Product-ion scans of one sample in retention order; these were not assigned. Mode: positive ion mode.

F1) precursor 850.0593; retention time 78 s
(128.056,206)
(217.270,53)
(225.105,102)
(227.023,84)
(227.131,146)
(228.911,89)
(270.704,40)
(339.972,118)
(383.941,158)
(390.156,182)
(390.187,49)
(451.947,140)
(458.686,158)
(475.206,184)
(481.975,169)
(563.941,162)
(578.159,144)
(582.295,160)
(623.947,102)
(655.979,135)
(658.688,264)
(675.981,224)
(676.979,144)
(677.998,144)
(693.983,82)
(695.970,180)
(722.944,53)
(751.998,113)
(797.618,87)
(808.007,999)
(808.101,80)
(808.984,195)
(809.972,206)
(810.016,113)
(813.252,71)
(850.070,608)

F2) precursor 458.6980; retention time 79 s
(158.083,321)
(168.079,236)
(176.098,995)
(177.093,263)
(186.088,287)
(187.089,465)
(204.092,422)
(221.121,279)
(229.096,565)
(245.132,159)
(246.116,999)
(247.147,302)
(261.112,283)
(263.140,612)
(302.130,290)
(303.138,190)
(312.129,407)
(344.122,368)
(379.174,349)
(379.672,294)
(380.188,349)
(392.328,349)
(407.189,511)
(408.200,290)
(411.199,325)
(421.205,546)
(439.203,174)
(450.687,321)

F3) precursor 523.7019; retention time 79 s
(97.033,163)
(160.044,174)
(176.092,839)
(186.087,328)
(199.088,298)
(204.097,275)
(228.106,168)
(246.120,219)
(256.878,196)
(261.124,163)
(263.144,480)
(266.098,216)
(272.103,278)
(307.250,225)
(315.160,210)
(320.143,166)
(345.986,199)
(390.168,87)
(390.199,48)
(421.175,163)
(438.212,901)
(439.210,143)
(440.973,138)
(458.680,999)
(459.199,500)
(459.698,626)
(489.491,216)

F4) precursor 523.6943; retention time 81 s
(176.085,204)
(186.087,142)
(200.079,81)
(203.111,115)
(204.099,157)
(211.015,135)
(217.095,105)
(243.052,142)
(245.133,95)
(246.118,147)
(260.081,96)
(263.148,137)
(264.154,216)
(276.097,78)
(284.113,81)
(374.142,40)
(389.156,59)
(408.210,69)
(422.192,91)
(434.886,95)
(439.217,113)
(458.694,999)
(459.198,435)
(459.709,95)
(460.182,125)
(473.724,88)
(474.685,40)
(478.188,79)
(486.673,67)
(505.276,115)
(507.498,78)

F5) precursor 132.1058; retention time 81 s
(86.097,724)
(123.078,74)
(132.103,999)

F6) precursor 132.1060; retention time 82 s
(86.099,999)

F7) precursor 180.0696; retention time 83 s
(105.033,999)
(107.084,132)
(121.105,213)
(134.065,176)
(135.069,125)
(136.092,160)
(155.979,329)
(157.980,381)
(161.975,113)
(180.068,693)

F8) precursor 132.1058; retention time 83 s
(86.098,999)
(112.034,136)
(132.103,918)

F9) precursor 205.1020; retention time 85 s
(85.029,187)
(128.954,179)
(132.084,120)
(168.079,170)
(170.060,142)
(170.136,192)
(181.958,152)
(182.975,42)
(186.994,132)
(188.072,999)
(189.077,503)

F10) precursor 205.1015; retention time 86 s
(99.044,172)
(101.028,141)
(115.042,211)
(132.086,211)
(145.086,114)
(146.059,711)
(146.965,194)
(163.948,145)
(169.093,189)
(176.090,178)
(186.151,196)
(186.948,143)
(188.013,150)
(188.071,999)
(189.078,519)
(190.066,86)

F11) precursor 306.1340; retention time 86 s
(115.941,203)
(120.085,188)
(160.046,462)
(160.099,243)
(161.991,55)
(167.087,134)
(176.093,999)
(177.078,250)
(186.087,143)
(191.112,279)
(203.080,193)
(216.969,48)
(218.095,67)
(221.126,286)
(228.113,107)
(237.005,117)
(246.120,317)
(247.118,265)
(256.044,105)
(264.150,169)
(271.094,143)
(286.285,131)
(304.152,207)

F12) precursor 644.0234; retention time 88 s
(142.940,442)
(176.089,734)
(230.096,751)
(246.120,636)
(294.011,698)
(309.135,451)
(377.141,663)
(387.172,680)
(415.851,999)
(439.204,893)
(443.886,186)
(471.172,901)
(474.692,459)
(539.155,221)
(541.590,583)
(566.160,751)
(595.175,539)
(597.247,513)
(597.584,972)
(599.132,177)
(616.318,822)

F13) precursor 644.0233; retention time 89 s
(200.094,87)
(254.013,118)
(292.069,40)
(372.144,73)
(421.163,96)
(438.205,74)
(453.968,59)
(475.184,90)
(494.675,52)
(616.136,35)
(644.014,999)

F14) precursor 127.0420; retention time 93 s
(82.066,999)
(108.997,329)

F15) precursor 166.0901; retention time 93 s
(120.082,999)
(123.048,197)
(147.092,170)
(148.082,106)
(148.984,145)
(166.091,183)

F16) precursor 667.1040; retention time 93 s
(166.962,135)
(192.878,111)
(245.884,67)
(294.789,88)
(331.959,141)
(385.753,177)
(413.967,59)
(429.042,101)
(435.995,116)
(467.987,111)
(477.978,127)
(486.056,54)
(520.007,70)
(541.015,59)
(542.002,127)
(551.100,104)
(575.988,59)
(594.838,69)
(621.915,85)
(622.034,999)
(622.103,116)
(623.020,227)
(624.036,54)
(624.324,120)
(657.238,95)

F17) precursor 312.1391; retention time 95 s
(86.060,90)
(86.110,42)
(97.028,51)
(99.045,105)
(101.026,85)
(114.038,90)
(135.051,51)
(158.083,94)
(160.043,999)
(161.047,103)
(176.093,661)
(220.043,78)
(221.127,217)
(229.095,63)
(245.126,54)
(246.121,53)
(263.146,202)
(284.116,46)
(292.147,64)
(299.126,64)
(301.141,44)
(312.139,237)

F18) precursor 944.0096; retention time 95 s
(326.111,429)
(380.892,999)
(425.757,559)
(475.999,472)
(610.844,408)
(620.997,494)
(688.920,784)
(742.555,225)
(927.968,279)
(929.094,118)
(930.383,183)

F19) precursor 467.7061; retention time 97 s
(98.063,150)
(110.060,200)
(128.070,130)
(160.051,93)
(176.093,241)
(180.068,114)
(186.091,213)
(211.087,105)
(219.107,161)
(235.050,130)
(246.120,117)
(263.142,240)
(264.152,65)
(265.153,140)
(266.113,142)
(269.926,100)
(286.121,143)
(289.191,121)
(302.157,173)
(315.142,73)
(371.150,171)
(380.165,184)
(383.098,70)
(396.167,52)
(407.193,105)
(408.159,86)
(421.192,80)
(438.206,203)
(458.692,999)
(459.179,241)
(459.202,185)
(459.701,250)
(461.016,59)

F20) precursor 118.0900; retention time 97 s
(91.053,69)
(118.092,999)

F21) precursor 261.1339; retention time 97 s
(99.043,91)
(157.107,74)
(164.917,149)
(226.145,120)
(242.999,79)
(261.131,999)

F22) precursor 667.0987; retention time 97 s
(175.122,147)
(176.088,89)
(247.922,132)
(289.947,259)
(290.933,96)
(331.956,98)
(332.944,91)
(390.140,79)
(475.990,94)
(495.010,129)
(517.092,127)
(540.001,108)
(557.940,117)
(565.232,58)
(604.269,156)
(622.030,999)
(623.039,286)

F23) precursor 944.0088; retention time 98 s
(199.124,23)
(246.108,84)
(388.793,64)
(411.873,115)
(438.778,126)
(443.030,53)
(476.863,105)
(486.691,51)
(531.919,84)
(544.255,33)
(561.853,87)
(580.669,95)
(587.929,81)
(645.255,126)
(791.831,71)
(931.989,69)
(936.495,71)
(943.996,999)

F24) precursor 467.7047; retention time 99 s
(102.066,156)
(176.093,408)
(177.105,128)
(204.090,114)
(217.915,49)
(218.279,53)
(221.117,197)
(229.091,138)
(242.094,130)
(269.126,116)
(281.779,118)
(302.143,87)
(313.072,148)
(320.139,164)
(331.120,89)
(349.001,152)
(355.195,189)
(379.160,43)
(404.181,106)
(408.205,108)
(419.867,128)
(421.183,130)
(438.207,136)
(449.204,116)
(458.687,999)
(459.197,307)
(459.687,165)

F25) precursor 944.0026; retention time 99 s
(299.964,97)
(317.066,162)
(351.732,24)
(353.170,150)
(374.007,150)
(405.856,34)
(431.874,123)
(465.137,89)
(504.843,113)
(549.030,123)
(558.989,111)
(588.035,30)
(613.775,144)
(645.755,105)
(662.980,71)
(707.719,97)
(754.881,83)
(802.618,79)
(854.059,83)
(891.126,117)
(944.001,999)

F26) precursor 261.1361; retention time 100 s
(129.055,999)
(142.938,841)
(180.073,962)
(185.994,768)

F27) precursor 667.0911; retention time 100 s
(269.947,121)
(290.929,152)
(296.008,125)
(306.847,114)
(322.032,97)
(328.943,155)
(351.957,88)
(395.966,77)
(408.942,148)
(421.183,97)
(432.833,74)
(476.013,92)
(477.992,111)
(520.085,70)
(541.034,123)
(559.003,67)
(599.896,60)
(616.899,81)
(622.029,999)
(623.024,61)
(641.815,95)

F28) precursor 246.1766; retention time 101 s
(85.030,999)
(187.099,984)
(211.129,984)
(228.143,893)
(229.108,832)

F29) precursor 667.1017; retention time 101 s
(186.958,121)
(204.980,82)
(218.981,98)
(227.940,135)
(254.938,110)
(269.082,89)
(320.029,129)
(331.954,77)
(351.016,118)
(351.966,93)
(368.133,110)
(473.498,90)
(497.995,111)
(519.451,78)
(558.017,64)
(606.948,53)
(609.941,57)
(622.026,999)
(623.040,354)
(623.987,97)
(631.792,118)
(633.069,80)

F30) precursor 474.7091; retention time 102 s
(101.061,497)
(110.060,333)
(115.042,338)
(140.066,135)
(176.099,999)
(186.085,352)
(186.231,116)
(221.126,512)
(233.975,372)
(246.134,179)
(253.019,217)
(258.129,319)
(263.141,169)
(263.153,261)
(272.041,227)
(290.127,333)
(298.106,343)
(299.721,92)
(317.000,188)
(321.140,338)
(352.157,666)
(353.147,232)
(377.048,111)
(380.932,246)
(392.016,188)
(408.208,372)
(422.195,357)
(437.911,232)
(449.668,434)
(453.361,87)
(458.684,989)
(459.152,183)
(459.200,265)
(459.695,405)
(460.168,294)
(460.701,304)

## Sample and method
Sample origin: Homo sapiens
Mass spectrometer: maXis
Study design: Cultures of human cells and their media were analysed by LC-MS on a maXis instrument.
Preparation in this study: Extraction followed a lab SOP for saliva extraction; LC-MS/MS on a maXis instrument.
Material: cell culture
Method: maXis
Title: Human cell cultures
MassIVE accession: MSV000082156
